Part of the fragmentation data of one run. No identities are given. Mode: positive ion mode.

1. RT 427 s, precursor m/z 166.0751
120.0729 [100]  103.0469 [18]  166.0715 [18]  124.0727 [11]  121.0762 [10]  139.1159 [8]  132.0428 [7]  122.0817 [5]

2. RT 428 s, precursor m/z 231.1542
86.0894 [100]  87.0953 [18]  231.1506 [7]  214.1170 [6]  74.9237 [6]  139.9806 [5]  185.1533 [5]  84.0759 [4]  182.0930 [3]  212.1521 [3]

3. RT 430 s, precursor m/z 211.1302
211.1304 [100]  86.0897 [22]  138.1198 [9]  98.0510 [5]  154.0644 [4]  166.1130 [4]  183.1342 [3]  87.0946 [3]  194.1075 [2]  195.0515 [2]

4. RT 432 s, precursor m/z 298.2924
298.2897 [100]  102.0868 [10]  256.2444 [6]  162.9885 [5]  202.0916 [5]  296.1598 [5]  230.8660 [4]  85.0953 [4]  238.9733 [4]  251.8725 [4]

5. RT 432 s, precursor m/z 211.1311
211.1301 [100]  86.0896 [21]  154.0624 [8]  183.1372 [6]  114.0807 [6]  98.0537 [5]  155.1421 [5]  127.0779 [5]  128.0835 [4]  138.1192 [4]

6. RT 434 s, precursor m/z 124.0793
124.0776 [100]  83.0552 [6]

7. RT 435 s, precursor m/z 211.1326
211.1319 [100]  86.0895 [17]  98.0528 [8]  114.0820 [8]  183.1392 [7]  138.1273 [4]  153.0515 [3]  154.0695 [3]  87.0953 [2]  169.0757 [2]

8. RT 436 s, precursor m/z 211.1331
211.1334 [100]  86.0904 [11]  138.1196 [7]  183.1376 [6]  114.0827 [5]  140.1325 [4]  153.0565 [3]  86.0534 [3]  98.0522 [3]  155.1471 [3]

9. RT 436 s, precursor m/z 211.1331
211.1327 [100]  86.0903 [19]  114.0843 [11]  154.0701 [7]  155.1427 [5]  163.0670 [5]  98.0567 [4]  115.0945 [4]  169.0460 [4]  183.1404 [4]

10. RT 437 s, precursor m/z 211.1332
211.1334 [100]  86.0905 [18]  183.1377 [11]  154.0698 [10]  98.0518 [8]  138.1215 [8]  114.0801 [6]  97.0587 [2]  169.0660 [2]  87.0933 [2]

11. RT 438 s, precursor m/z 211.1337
211.1335 [100]  183.1411 [14]  86.0902 [13]  154.0638 [5]  98.0528 [4]  186.9756 [4]  141.1044 [3]  185.1511 [2]  138.1201 [2]  155.1489 [2]

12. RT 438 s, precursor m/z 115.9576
115.9577 [100]  74.9324 [28]  92.9450 [28]  94.9395 [13]  110.9540 [8]

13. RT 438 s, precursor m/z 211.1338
211.1348 [100]  86.0909 [20]  183.1425 [9]  114.0860 [4]  98.0543 [4]  125.9818 [3]  154.0660 [3]  126.0773 [3]  127.0808 [2]  155.1356 [2]

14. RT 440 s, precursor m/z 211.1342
211.1340 [100]  86.0920 [17]  114.0863 [9]  98.0565 [7]  184.1398 [6]  138.1185 [5]  155.1457 [5]  169.0663 [4]  183.1415 [4]  156.1404 [4]

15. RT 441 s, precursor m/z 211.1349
211.1344 [100]  86.0932 [15]  183.1473 [4]  98.0566 [4]  114.0892 [4]  138.1141 [3]  155.1432 [3]  155.0909 [2]  127.0523 [2]  194.1426 [2]

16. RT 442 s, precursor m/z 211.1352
211.1345 [100]  98.0560 [17]  183.1422 [11]  86.0930 [8]  154.0669 [4]  116.0933 [3]  84.0776 [3]  85.0364 [3]  185.1636 [3]  148.9395 [3]

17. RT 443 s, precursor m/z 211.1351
211.1351 [100]  86.0904 [19]  154.0670 [12]  183.1268 [4]  80.9459 [3]  183.1456 [3]  152.0652 [3]  114.0898 [3]  109.0959 [2]  155.0777 [2]

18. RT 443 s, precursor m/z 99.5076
97.0060 [100]  87.9985 [45]  98.0004 [23]

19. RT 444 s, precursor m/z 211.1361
211.1345 [100]  86.0927 [33]  183.1447 [19]  98.0546 [12]  154.0665 [9]  138.1217 [8]  114.0874 [5]  127.0780 [4]  145.0435 [4]  151.0305 [4]

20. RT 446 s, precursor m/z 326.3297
326.3319 [100]  285.2657 [32]  303.2781 [15]  102.0887 [13]  267.2597 [12]  184.8842 [9]  109.0949 [8]  256.2549 [8]  153.1684 [8]  75.0389 [7]

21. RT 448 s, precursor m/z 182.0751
182.0730 [100]  155.1130 [20]  164.0753 [19]  125.0751 [15]  128.1154 [9]  81.0667 [9]  168.9034 [8]  153.1303 [7]  154.0594 [7]  103.9494 [6]

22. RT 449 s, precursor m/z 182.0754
182.0740 [100]  153.1328 [28]  155.1186 [19]  138.0639 [14]  127.1163 [12]  109.0734 [11]  111.0873 [9]  110.0663 [9]  135.0880 [8]  84.0759 [8]

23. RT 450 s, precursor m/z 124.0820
124.0805 [100]  98.0560 [6]  106.0688 [5]  83.0569 [4]

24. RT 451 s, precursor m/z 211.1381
211.1374 [100]  86.0929 [19]  98.0572 [6]  138.1262 [5]  154.0691 [5]  130.0605 [4]  153.0587 [3]  114.0934 [3]  137.0697 [3]  155.1381 [2]

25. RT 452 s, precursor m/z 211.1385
211.1395 [100]  86.0934 [21]  154.0693 [10]  183.1454 [8]  114.0862 [7]  155.0765 [4]  138.0499 [3]  152.0818 [3]  168.0945 [3]  149.1021 [3]

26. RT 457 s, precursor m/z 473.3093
249.0644 [100]  361.1842 [89]  417.2463 [78]  305.1233 [56]  473.3121 [30]  173.0337 [26]  250.0669 [20]  418.2549 [17]  307.1295 [9]  362.1948 [9]

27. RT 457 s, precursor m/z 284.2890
284.2887 [100]  261.8938 [18]  212.8765 [10]  175.0231 [9]  115.9646 [8]  259.8966 [8]  84.0781 [7]  150.9533 [7]  256.8810 [7]  240.2642 [6]

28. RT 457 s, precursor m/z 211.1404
211.1392 [100]  86.0933 [16]  154.0689 [12]  183.1460 [12]  98.0561 [9]  138.1252 [8]  85.0414 [4]  81.0661 [4]  126.1246 [4]  155.1505 [4]

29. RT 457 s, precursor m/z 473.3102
417.2462 [100]  305.1225 [54]  249.0631 [52]  361.1884 [50]  473.3139 [40]  173.0340 [22]  418.2470 [22]  306.1332 [15]  362.1903 [8]  250.0709 [8]

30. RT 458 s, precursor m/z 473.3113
361.1906 [100]  417.2518 [99]  473.3091 [66]  249.0638 [59]  418.2543 [50]  305.1328 [33]  273.9749 [18]  229.1461 [16]  282.3025 [14]  133.0205 [13]

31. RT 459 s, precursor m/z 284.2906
284.2925 [100]  117.9540 [13]  93.0700 [9]  83.0808 [7]  253.9074 [7]  120.0413 [7]  209.0459 [6]  97.0883 [6]  251.9155 [6]  261.8922 [6]

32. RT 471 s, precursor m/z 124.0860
124.0848 [100]  83.0581 [10]  115.9724 [6]  102.9598 [6]

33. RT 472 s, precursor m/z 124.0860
124.0847 [100]  104.0574 [6]  106.0738 [6]  97.0525 [6]  107.0640 [5]  115.9620 [4]  116.9684 [4]  81.0653 [3]  102.9577 [3]

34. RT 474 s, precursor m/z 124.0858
124.0847 [100]  107.0612 [5]  83.0613 [5]

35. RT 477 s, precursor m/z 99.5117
97.0083 [100]  99.5134 [17]  98.0060 [14]  97.1509 [11]

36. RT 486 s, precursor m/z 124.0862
124.0858 [100]  79.0530 [3]

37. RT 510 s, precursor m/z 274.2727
203.0867 [100]  256.2622 [88]  163.0195 [83]  191.1795 [62]  215.0865 [60]  138.0479 [52]  129.1005 [48]

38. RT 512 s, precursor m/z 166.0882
120.0788 [100]  124.0866 [72]  95.0607 [14]  105.0724 [8]  139.0891 [8]  164.0755 [8]  122.0811 [7]  148.0852 [7]  81.0430 [7]  126.0666 [7]

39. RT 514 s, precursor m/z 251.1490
251.1526 [100]  78.0454 [14]  211.1432 [12]  192.0263 [10]  110.0830 [9]  126.0896 [9]  95.0595 [9]  97.0985 [9]  234.1333 [8]  249.1351 [8]

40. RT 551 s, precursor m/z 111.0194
106.0136 [100]  97.0078 [63]  88.0034 [51]  109.0172 [14]  89.0020 [14]  99.0076 [14]  98.0071 [13]  111.0223 [11]  78.9980 [11]

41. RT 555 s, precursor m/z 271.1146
271.1167 [100]  230.1403 [16]  269.2679 [14]  162.0773 [14]  214.0959 [13]  100.0766 [12]  125.0974 [12]  252.2108 [11]  140.1509 [9]  231.1432 [9]

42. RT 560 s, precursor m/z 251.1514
111.0765 [100]  98.1016 [74]  130.0606 [71]  233.8992 [64]  82.9428 [60]  110.0711 [60]  211.0857 [55]  123.1153 [50]  178.1308 [50]  206.1284 [48]

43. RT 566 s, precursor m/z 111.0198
97.0069 [100]  106.0139 [74]  98.0082 [35]  89.0010 [30]  107.0145 [21]  95.0205 [11]  101.9458 [11]  88.0022 [5]

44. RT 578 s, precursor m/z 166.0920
120.0801 [100]  124.0855 [52]  147.0840 [19]  125.0803 [18]  139.1237 [18]  107.0876 [16]  121.0759 [15]  140.1270 [15]  122.0925 [12]  83.0644 [10]

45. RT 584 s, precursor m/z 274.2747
114.0966 [100]  151.0787 [72]  259.1465 [72]  106.0864 [69]  256.2495 [66]

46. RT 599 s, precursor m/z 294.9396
90.9759 [100]  158.9625 [36]  226.9518 [32]  233.1311 [19]  254.2836 [10]  293.1729 [8]  135.0894 [7]  293.2264 [6]  105.0600 [6]  191.0774 [6]

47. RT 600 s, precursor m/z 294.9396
90.9760 [100]  158.9622 [69]  226.9575 [13]  213.1128 [10]  193.0604 [7]  255.2944 [7]  132.0080 [6]  83.0828 [6]  252.2697 [6]  205.1033 [5]

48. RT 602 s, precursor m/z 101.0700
98.0065 [100]  89.0016 [28]  101.0682 [11]  99.0051 [8]  88.0225 [5]  97.0082 [5]  79.0171 [4]  97.0270 [3]  98.0593 [2]  93.9958 [2]

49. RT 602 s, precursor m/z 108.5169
87.0036 [100]  97.0091 [56]  96.0078 [49]  106.0139 [38]  88.0016 [14]  107.0146 [9]  86.0043 [8]  105.0140 [7]  98.0073 [6]  76.0118 [5]

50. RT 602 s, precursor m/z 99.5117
97.0087 [100]  88.0035 [38]  98.0065 [13]  89.0006 [10]  96.0089 [7]  78.9973 [5]  87.0029 [4]  74.9356 [3]  88.0279 [1]  83.9374 [1]

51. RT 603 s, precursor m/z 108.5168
87.0033 [100]  96.0086 [94]  97.0087 [12]  98.0123 [9]  105.0135 [7]  77.9985 [6]  86.0054 [5]  106.0136 [5]  95.0116 [4]  99.9442 [3]

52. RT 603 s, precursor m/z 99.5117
97.0092 [100]  88.0029 [48]  87.0030 [45]  96.0084 [40]  98.0066 [18]  90.9451 [9]  78.9993 [3]  93.0001 [3]  92.9455 [3]  83.9949 [2]

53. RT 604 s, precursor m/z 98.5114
87.0033 [100]  96.0088 [75]  97.0087 [18]  88.0036 [9]  95.0120 [6]  90.9454 [5]  77.9991 [4]  86.0057 [2]  74.9353 [2]  78.9990 [2]

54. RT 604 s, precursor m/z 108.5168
87.0036 [100]  96.0084 [84]  105.0139 [9]  77.9984 [8]  86.0061 [7]  95.0094 [6]  98.0135 [3]  97.0097 [3]  99.9484 [2]  88.0025 [2]

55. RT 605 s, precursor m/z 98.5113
96.0083 [100]  87.0033 [93]  97.0089 [16]  77.9992 [8]  90.9477 [7]  95.0134 [2]  86.0060 [1]  87.9947 [1]  82.9941 [1]

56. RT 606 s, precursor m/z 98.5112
87.0033 [100]  96.0084 [91]  95.0122 [6]  77.9967 [5]  97.0101 [5]  86.0052 [4]  90.9461 [4]  88.0040 [3]  95.9871 [1]  82.9957 [1]

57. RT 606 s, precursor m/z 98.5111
87.0033 [100]  96.0081 [92]  77.9981 [7]  95.0106 [6]  97.0088 [6]  86.0066 [3]  90.9462 [3]  88.0039 [2]  82.9954 [1]

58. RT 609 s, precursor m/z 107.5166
95.0102 [100]  86.0055 [86]  77.9984 [33]  96.0102 [29]  93.0192 [23]  89.9398 [19]  87.0048 [19]  88.9307 [16]  98.0157 [10]  104.0183 [10]

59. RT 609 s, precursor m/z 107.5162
95.0118 [100]  86.0044 [89]  87.0049 [34]  93.0172 [32]  96.0059 [32]  76.9995 [30]  88.9306 [23]  95.0295 [17]  89.9423 [14]  100.9496 [14]

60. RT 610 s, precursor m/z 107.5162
86.0055 [100]  95.0101 [61]  96.0080 [23]  87.0011 [13]  90.9020 [8]  90.9518 [6]  96.9385 [5]  97.0043 [5]  105.9045 [5]  88.9285 [4]

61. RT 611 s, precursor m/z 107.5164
86.0055 [100]  95.0107 [84]  87.0033 [33]  96.0093 [28]  88.9297 [19]  77.0015 [12]  97.0090 [9]  106.0159 [9]  104.0151 [7]  82.9963 [6]

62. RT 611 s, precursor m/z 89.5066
87.0032 [100]  77.9985 [6]  86.0068 [3]  88.0047 [2]

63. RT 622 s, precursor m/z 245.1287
245.1249 [100]  154.0717 [40]  120.0836 [17]  172.1104 [14]  98.0592 [13]  166.0598 [12]  234.1093 [11]  124.0908 [10]  208.8970 [10]  153.0622 [9]

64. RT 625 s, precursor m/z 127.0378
127.0409 [100]  84.9580 [70]  118.0092 [16]  79.0553 [14]  99.0411 [13]  115.9407 [12]  104.9445 [12]  108.0593 [8]  86.9540 [7]  81.0305 [4]

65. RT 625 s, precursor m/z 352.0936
329.0796 [100]  330.0811 [25]  285.0875 [23]  311.0562 [19]  189.9809 [18]  301.0855 [16]  332.0611 [16]  281.0522 [15]  224.9987 [15]  255.0117 [14]

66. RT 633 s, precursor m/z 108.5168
98.5109 [100]  96.0087 [93]  87.0030 [90]  96.5066 [9]  86.0028 [9]  106.5177 [8]

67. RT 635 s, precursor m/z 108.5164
87.0036 [100]  96.0086 [54]  105.0153 [10]  81.0728 [7]  99.0169 [5]  88.0061 [4]  99.9487 [4]  86.0056 [3]  76.9963 [3]

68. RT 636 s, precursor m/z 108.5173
87.0027 [100]  96.0084 [85]  95.0101 [26]  105.0142 [18]  77.9991 [10]  88.0046 [6]  90.9068 [5]

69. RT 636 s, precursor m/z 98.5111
96.0083 [100]  87.0032 [94]  86.0072 [8]  88.9507 [7]  95.0105 [6]  77.9983 [5]

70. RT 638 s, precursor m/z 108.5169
87.0034 [100]  96.0091 [35]  95.0173 [12]  104.0177 [7]  81.0318 [7]  96.0963 [5]

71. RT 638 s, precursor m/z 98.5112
96.0076 [100]  87.0030 [65]  78.0000 [11]

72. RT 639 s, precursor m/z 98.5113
96.0088 [100]  87.0026 [36]  86.0052 [19]  90.9439 [5]

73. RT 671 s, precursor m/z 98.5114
96.0078 [100]  98.5106 [56]  87.0017 [44]  87.5007 [15]  96.5229 [10]

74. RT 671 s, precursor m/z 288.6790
116.0694 [100]  110.0696 [60]  251.1509 [54]  223.1564 [41]  178.1343 [40]  86.0943 [33]  252.1546 [18]  234.1297 [10]  183.1477 [9]  111.0709 [8]

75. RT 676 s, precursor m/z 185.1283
185.1257 [100]  86.0944 [26]  157.1389 [19]  134.9597 [16]  112.0603 [14]  126.9540 [14]  140.1343 [14]  160.9620 [13]  87.0969 [12]  141.9566 [12]

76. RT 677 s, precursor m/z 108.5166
87.0041 [100]  96.0093 [72]  77.9970 [13]  87.9247 [12]  97.0119 [11]  90.9491 [10]  77.0006 [10]  105.0105 [9]  99.9487 [9]

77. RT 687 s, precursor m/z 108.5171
87.0045 [100]  96.0082 [61]  99.0128 [18]  105.0023 [13]  86.0085 [11]  82.9975 [11]  95.0053 [7]

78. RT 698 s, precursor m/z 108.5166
98.5108 [100]  96.0093 [61]  87.0034 [29]  100.3272 [5]  103.2494 [5]

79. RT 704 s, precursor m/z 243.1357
243.1337 [100]  197.1664 [24]  225.1627 [21]  120.0837 [18]  217.1272 [18]  207.1364 [14]  151.0546 [14]  174.1009 [12]  115.0806 [12]  154.0690 [12]

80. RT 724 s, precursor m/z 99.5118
97.0101 [100]  98.0090 [15]  92.9477 [12]  88.0167 [12]

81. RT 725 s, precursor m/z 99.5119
97.0090 [100]  88.0014 [66]  88.9991 [12]

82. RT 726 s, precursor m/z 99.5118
97.0078 [100]  88.0049 [26]  98.0058 [6]

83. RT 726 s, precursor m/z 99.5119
97.0094 [100]  88.0031 [38]  98.0106 [11]  78.9974 [10]  74.9363 [6]  88.9999 [5]

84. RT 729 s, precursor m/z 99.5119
97.0078 [100]  87.0031 [33]  88.0010 [17]  79.0194 [13]  81.0331 [9]

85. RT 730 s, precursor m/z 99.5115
97.0102 [100]  88.0039 [19]  87.0031 [18]  96.0082 [11]  97.1168 [10]  78.0015 [10]

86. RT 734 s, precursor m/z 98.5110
96.0075 [100]  87.0052 [71]  97.0084 [23]  77.9979 [14]  95.0099 [14]  88.0060 [10]

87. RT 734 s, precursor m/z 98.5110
96.0081 [100]  87.0035 [83]  88.0021 [21]  88.0213 [16]  77.9948 [14]  97.0079 [11]  82.9960 [8]  79.0142 [6]  90.0075 [6]  86.0049 [5]

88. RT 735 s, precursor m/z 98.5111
96.0073 [100]  87.0043 [34]  88.0019 [16]  90.9460 [11]  88.0244 [9]  77.9960 [7]  95.0122 [6]  96.9759 [3]

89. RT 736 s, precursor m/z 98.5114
87.0034 [100]  96.0095 [75]  95.0112 [21]  97.0089 [20]  86.0056 [16]  77.9973 [15]  90.9455 [14]  82.9969 [10]  88.0240 [6]

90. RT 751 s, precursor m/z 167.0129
84.9581 [100]  143.9953 [46]  139.1191 [31]  145.0587 [29]  162.0090 [29]  125.9853 [23]  102.9684 [23]  120.0805 [14]  139.0965 [14]  135.0723 [13]

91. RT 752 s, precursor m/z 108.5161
96.0083 [100]  87.0040 [46]  86.0050 [17]  105.0190 [8]  103.0163 [6]  93.0180 [6]  82.9954 [5]  90.9024 [3]  98.9511 [3]

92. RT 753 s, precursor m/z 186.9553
181.9490 [100]  161.0721 [69]  128.9536 [33]  136.9507 [32]  175.0719 [30]  145.9302 [29]  153.0657 [26]  170.0738 [24]  116.0266 [23]  163.9402 [22]

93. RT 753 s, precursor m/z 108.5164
87.0034 [100]  96.0074 [28]  106.0161 [7]  86.0059 [7]  95.0106 [6]  99.9777 [6]

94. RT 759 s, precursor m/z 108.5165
87.0031 [100]  96.0070 [74]  97.0237 [16]  105.0079 [14]  77.9970 [9]  90.9405 [9]

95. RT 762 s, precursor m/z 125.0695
125.0704 [100]  84.9589 [32]  117.0484 [9]  95.0600 [9]  122.0421 [9]  92.0115 [8]  120.9783 [6]  109.0265 [5]  120.9983 [5]  102.9685 [4]

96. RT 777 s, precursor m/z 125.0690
125.0711 [100]  84.9595 [18]  118.9428 [13]  116.9726 [10]  108.0428 [7]

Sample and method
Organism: Escherichia coli
Mass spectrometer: maXis 4G
Study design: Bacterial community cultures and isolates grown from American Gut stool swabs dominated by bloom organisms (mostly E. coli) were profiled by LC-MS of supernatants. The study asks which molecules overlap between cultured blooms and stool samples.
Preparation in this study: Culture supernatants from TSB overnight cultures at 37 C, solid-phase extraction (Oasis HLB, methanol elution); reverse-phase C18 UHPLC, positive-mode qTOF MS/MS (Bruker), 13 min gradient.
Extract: solid-phase extraction, methanol eluate
Material: culture supernatant
Medium: tryptic soy broth
Study: AMG Bloom Attack
MassIVE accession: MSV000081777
